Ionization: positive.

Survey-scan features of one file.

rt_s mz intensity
927 563.533 1.6e1
927 541.559 1.1e1
927 102.511 1.1e1
927 559.524 1.0e1
928 115.965 3.4e1
928 538.550 3.2e1
928 508.496 2.4e1
928 138.979 2.1e1
928 581.596 1.8e1
928 114.021 1.7e1
928 715.198 1.4e1
928 698.647 1.0e1
928 550.526 3.1e1
928 646.644 2.4e1
928 644.642 1.5e1
928 185.991 1.2e1
929 568.583 2.8e1
929 632.613 2.3e1
929 453.785 2.1e1
929 637.326 1.2e1
929 224.994 1.1e1
929 732.709 6.1e0
929 566.573 3.1e1
929 548.529 2.5e1
929 660.641 2.1e1
929 247.889 8.1e0
929 703.697 6.4e0
930 207.018 7.1e0
931 602.578 2.3e1
931 484.497 1.1e1
931 734.737 5.1e0
931 186.985 3.6e1
931 665.667 1.5e1
931 635.636 1.1e1
931 136.027 1.1e1
931 684.662 1.1e1
931 483.483 1.0e1
931 109.517 7.1e0
931 482.497 6.7e0
932 524.524 3.4e1
